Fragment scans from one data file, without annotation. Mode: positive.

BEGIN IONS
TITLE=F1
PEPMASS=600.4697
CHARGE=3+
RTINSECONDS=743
133.086 208
177.112 84
284.890 43
386.838 399
404.848 999
415.255 402
600.467 40
887.994 33
1301.334 35
1643.694 38
END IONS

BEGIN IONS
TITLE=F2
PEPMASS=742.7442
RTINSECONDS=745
80.881 66
94.879 73
213.158 70
510.765 370
528.779 999
546.789 556
END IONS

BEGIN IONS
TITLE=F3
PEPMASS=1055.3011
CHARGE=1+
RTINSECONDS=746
73.047 198
225.042 299
239.096 522
281.051 132
299.061 653
300.062 230
355.070 999
356.070 599
359.027 445
360.029 131
END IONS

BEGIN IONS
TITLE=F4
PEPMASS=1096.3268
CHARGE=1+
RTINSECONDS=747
86.011 733
86.029 757
99.971 783
200.888 835
395.797 999
693.883 968
842.950 899
858.622 935
END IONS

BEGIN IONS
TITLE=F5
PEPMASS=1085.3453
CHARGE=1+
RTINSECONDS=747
237.079 999
238.080 295
479.295 31
596.755 36
END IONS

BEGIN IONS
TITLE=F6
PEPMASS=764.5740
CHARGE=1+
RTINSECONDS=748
59.049 40
77.876 37
82.094 37
102.128 999
167.997 39
200.062 38
638.161 45
END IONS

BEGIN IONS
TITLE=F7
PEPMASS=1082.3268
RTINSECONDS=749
75.025 690
146.028 807
390.451 799
535.861 999
540.205 766
543.324 746
906.039 883
END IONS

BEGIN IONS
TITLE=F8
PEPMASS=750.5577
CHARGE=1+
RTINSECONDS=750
88.112 999
END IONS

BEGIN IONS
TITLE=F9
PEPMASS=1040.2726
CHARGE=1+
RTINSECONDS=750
74.897 782
230.113 923
355.068 904
435.013 999
END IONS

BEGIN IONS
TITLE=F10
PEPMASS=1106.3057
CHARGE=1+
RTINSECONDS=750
140.917 789
413.410 999
422.103 846
463.250 780
654.080 814
687.169 958
790.225 863
END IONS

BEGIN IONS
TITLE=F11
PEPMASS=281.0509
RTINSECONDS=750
73.047 47
149.023 28
149.044 18
150.027 23
151.029 19
221.085 182
239.095 517
265.020 59
266.999 54
281.051 999
END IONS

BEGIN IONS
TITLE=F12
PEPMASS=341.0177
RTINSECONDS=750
73.047 495
91.057 220
281.051 189
299.062 999
324.986 164
341.017 287
END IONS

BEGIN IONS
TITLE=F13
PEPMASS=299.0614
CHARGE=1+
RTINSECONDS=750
65.088 13
110.965 17
281.051 242
299.062 999
END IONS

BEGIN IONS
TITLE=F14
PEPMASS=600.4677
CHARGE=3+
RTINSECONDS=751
133.086 135
177.112 107
284.889 102
386.837 229
404.848 999
415.255 309
600.463 65
1792.758 35
END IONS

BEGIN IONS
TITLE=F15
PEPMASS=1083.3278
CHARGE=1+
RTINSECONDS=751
86.057 624
101.973 559
191.876 585
195.838 625
203.050 749
604.696 680
904.818 999
END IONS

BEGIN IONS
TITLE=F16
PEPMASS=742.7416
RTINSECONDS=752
116.846 76
175.132 89
406.952 109
426.831 189
463.927 135
510.766 569
528.779 999
546.789 781
END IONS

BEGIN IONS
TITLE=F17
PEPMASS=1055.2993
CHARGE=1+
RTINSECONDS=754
73.047 250
149.045 255
221.084 265
225.043 279
239.095 586
299.062 809
300.063 334
355.070 999
356.071 539
359.028 509
END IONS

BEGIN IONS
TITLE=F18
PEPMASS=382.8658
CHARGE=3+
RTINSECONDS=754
142.948 92
164.930 700
244.896 64
262.907 182
266.878 432
284.889 999
346.845 45
364.855 62
382.865 31
END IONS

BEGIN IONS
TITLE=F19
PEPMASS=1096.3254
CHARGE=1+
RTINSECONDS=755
153.187 689
224.088 762
386.266 957
388.097 941
501.589 813
660.473 844
1009.091 999
1070.216 967
END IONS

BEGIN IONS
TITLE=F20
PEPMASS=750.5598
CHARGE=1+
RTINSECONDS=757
88.112 999
END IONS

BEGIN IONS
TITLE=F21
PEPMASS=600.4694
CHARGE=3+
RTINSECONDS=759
133.086 158
177.112 89
284.890 82
382.866 30
386.838 253
404.848 999
415.255 282
502.824 32
600.469 82
END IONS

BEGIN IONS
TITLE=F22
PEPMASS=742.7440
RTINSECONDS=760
59.050 69
220.752 68
329.936 61
392.996 64
398.962 65
510.765 316
528.778 999
529.695 74
546.787 551
620.219 71
END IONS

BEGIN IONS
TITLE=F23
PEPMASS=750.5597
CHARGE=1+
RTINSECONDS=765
88.112 999
END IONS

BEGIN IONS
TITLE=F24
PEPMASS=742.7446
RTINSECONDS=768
144.156 57
278.869 63
320.268 85
426.831 109
448.813 87
488.792 83
506.794 68
510.767 380
528.777 999
546.790 652
END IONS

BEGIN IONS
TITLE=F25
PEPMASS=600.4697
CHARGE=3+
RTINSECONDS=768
133.086 209
177.112 146
284.889 117
386.837 390
404.848 999
415.254 371
600.471 95
743.450 34
1483.526 31
1794.257 34
END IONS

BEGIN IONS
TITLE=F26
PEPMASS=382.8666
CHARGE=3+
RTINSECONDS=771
142.948 96
164.930 685
244.896 53
262.907 186
266.878 432
284.889 999
346.846 39
364.855 50
END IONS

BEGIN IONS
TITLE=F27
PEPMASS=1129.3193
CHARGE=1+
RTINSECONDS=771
149.045 289
221.085 280
225.043 380
239.096 672
299.062 919
355.070 999
356.071 540
359.028 636
429.088 413
430.089 308
END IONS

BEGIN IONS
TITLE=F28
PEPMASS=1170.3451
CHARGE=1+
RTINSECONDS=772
251.285 724
390.871 819
508.341 913
1090.779 999
END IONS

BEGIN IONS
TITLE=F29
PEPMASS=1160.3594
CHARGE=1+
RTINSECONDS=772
237.079 999
238.079 229
239.077 134
795.199 42
1015.369 33
END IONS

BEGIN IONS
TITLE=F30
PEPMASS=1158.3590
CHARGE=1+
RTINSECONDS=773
237.080 999
311.097 37
467.175 40
735.270 32
910.975 34
END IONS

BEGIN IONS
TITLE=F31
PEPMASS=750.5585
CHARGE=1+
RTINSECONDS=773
88.112 999
91.375 133
END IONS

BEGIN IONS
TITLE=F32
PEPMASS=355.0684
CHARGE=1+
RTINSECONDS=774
73.047 577
91.057 264
103.076 261
104.079 44
256.890 23
266.998 91
268.979 26
285.010 649
355.070 999
END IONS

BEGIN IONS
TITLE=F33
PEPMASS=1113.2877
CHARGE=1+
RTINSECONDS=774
87.895 606
279.087 710
299.064 703
355.070 872
359.025 999
381.353 615
769.876 567
918.413 720
END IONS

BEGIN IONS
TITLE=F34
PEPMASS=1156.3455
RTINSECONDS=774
104.060 757
115.854 726
179.220 803
373.311 919
502.421 999
1100.173 932
END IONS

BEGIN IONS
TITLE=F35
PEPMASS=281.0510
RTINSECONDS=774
73.046 33
91.057 21
150.026 33
221.084 228
221.104 25
239.072 36
239.095 626
265.020 87
266.997 40
281.051 999
END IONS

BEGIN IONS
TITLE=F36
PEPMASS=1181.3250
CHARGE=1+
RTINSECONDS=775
443.739 800
670.285 865
856.522 851
1059.957 999
1117.047 985
END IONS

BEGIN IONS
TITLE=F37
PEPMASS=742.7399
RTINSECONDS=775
55.912 62
59.049 80
294.828 93
357.258 91
426.831 195
510.767 458
518.172 96
528.778 986
546.791 999
615.457 90
END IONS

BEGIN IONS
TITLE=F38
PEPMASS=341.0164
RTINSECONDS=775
73.047 667
91.058 290
281.051 216
299.062 999
324.987 220
341.017 411
END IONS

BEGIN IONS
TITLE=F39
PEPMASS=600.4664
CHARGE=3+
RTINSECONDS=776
133.086 210
177.113 94
221.138 38
284.889 51
382.866 38
386.837 331
404.848 999
415.253 419
600.472 108
1378.055 33
END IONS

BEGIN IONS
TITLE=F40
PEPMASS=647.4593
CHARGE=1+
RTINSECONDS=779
155.167 16
179.937 17
291.117 20
387.985 17
441.296 38
647.460 999
END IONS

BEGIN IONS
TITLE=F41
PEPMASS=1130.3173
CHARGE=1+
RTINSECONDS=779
221.085 255
225.043 293
239.095 696
299.062 731
300.063 261
355.070 999
356.071 397
357.068 271
359.028 596
429.089 326
END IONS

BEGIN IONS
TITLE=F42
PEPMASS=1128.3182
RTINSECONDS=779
149.045 181
167.055 140
221.084 204
225.043 275
239.095 540
299.062 595
355.070 999
359.029 530
415.036 140
429.089 419
END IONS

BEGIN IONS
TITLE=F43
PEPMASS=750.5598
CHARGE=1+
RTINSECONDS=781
88.112 999
END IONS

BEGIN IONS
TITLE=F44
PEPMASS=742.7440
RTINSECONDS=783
124.888 86
426.828 113
435.513 86
439.688 95
510.765 437
528.779 999
546.790 688
573.279 98
END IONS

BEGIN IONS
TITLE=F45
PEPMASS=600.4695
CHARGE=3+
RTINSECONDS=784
133.086 185
164.930 39
177.112 130
284.889 81
386.836 275
404.848 999
415.255 364
600.470 41
1688.004 32
END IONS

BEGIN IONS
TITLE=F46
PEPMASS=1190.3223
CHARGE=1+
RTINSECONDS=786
149.046 158
225.044 348
239.095 526
299.062 999
300.062 150
301.061 153
355.070 817
356.070 389
359.029 524
360.028 134
END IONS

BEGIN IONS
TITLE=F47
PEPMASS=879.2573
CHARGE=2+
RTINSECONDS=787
223.064 173
225.044 156
285.010 298
299.062 508
355.071 999
356.071 289
359.028 352
360.029 78
371.101 174
429.089 231
END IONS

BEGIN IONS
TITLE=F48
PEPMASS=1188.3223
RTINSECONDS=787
149.045 297
225.043 126
239.095 586
281.050 129
285.010 288
299.061 786
355.068 999
359.029 570
415.038 163
429.092 556
END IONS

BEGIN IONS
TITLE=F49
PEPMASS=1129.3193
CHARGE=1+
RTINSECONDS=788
135.055 298
167.055 315
239.094 999
299.061 881
355.068 551
356.070 280
359.029 291
360.031 311
896.803 290
1048.302 260
END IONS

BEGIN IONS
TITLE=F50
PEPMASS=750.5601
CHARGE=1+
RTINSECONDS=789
88.112 999
END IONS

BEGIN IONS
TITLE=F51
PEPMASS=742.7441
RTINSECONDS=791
296.676 74
367.865 62
426.831 94
510.769 403
528.777 999
532.163 77
546.790 594
END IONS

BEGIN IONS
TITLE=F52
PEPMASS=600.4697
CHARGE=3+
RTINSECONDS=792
133.086 180
177.112 51
284.889 50
386.837 359
404.848 999
415.254 378
502.827 47
600.471 96
END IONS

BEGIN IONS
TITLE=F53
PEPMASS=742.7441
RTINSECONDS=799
131.059 64
222.053 73
408.821 105
492.758 79
510.769 470
528.778 999
546.792 759
END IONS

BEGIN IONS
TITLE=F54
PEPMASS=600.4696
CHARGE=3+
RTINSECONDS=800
133.086 165
177.112 83
284.888 44
386.837 298
404.848 999
415.254 293
600.472 92
END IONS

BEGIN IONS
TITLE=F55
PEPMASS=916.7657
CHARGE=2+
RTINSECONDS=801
223.063 176
285.009 235
299.061 497
300.062 169
355.070 999
356.071 389
357.068 264
359.029 412
371.103 173
429.092 260
END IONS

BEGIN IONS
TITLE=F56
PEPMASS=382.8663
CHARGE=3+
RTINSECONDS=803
142.948 71
164.930 645
244.897 60
262.907 180
266.878 444
284.889 999
346.845 41
364.856 54
END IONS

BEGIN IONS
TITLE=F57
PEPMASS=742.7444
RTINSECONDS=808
203.951 78
408.820 79
426.830 127
486.890 88
510.770 507
528.780 999
546.792 741
672.162 86
694.697 86
END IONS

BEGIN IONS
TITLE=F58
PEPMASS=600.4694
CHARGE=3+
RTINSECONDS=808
133.086 185
177.112 117
284.889 81
386.837 270
404.848 999
415.254 299
600.469 49
719.990 31
1641.965 33
END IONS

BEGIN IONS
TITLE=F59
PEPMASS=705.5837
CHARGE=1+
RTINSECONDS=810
59.050 6
282.263 7
474.820 6
481.211 8
515.843 7
548.748 9
705.583 999
END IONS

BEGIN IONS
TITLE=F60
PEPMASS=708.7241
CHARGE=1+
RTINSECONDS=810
286.881 48
312.328 49
338.874 55
340.361 65
396.424 61
412.656 50
540.875 52
551.328 82
663.451 82
690.711 999
END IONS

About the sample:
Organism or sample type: Homo sapiens
Instrument: Thermo Q Exactive Orbitrap
This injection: method: positive polarity, reversed-phase C18; material: LNCaP AI cells; extract: butanol-methanol (1:1); chromatography: Reversed phase; Acquity CSH C18 (100 x 2.1mm, 1.7um)
Study: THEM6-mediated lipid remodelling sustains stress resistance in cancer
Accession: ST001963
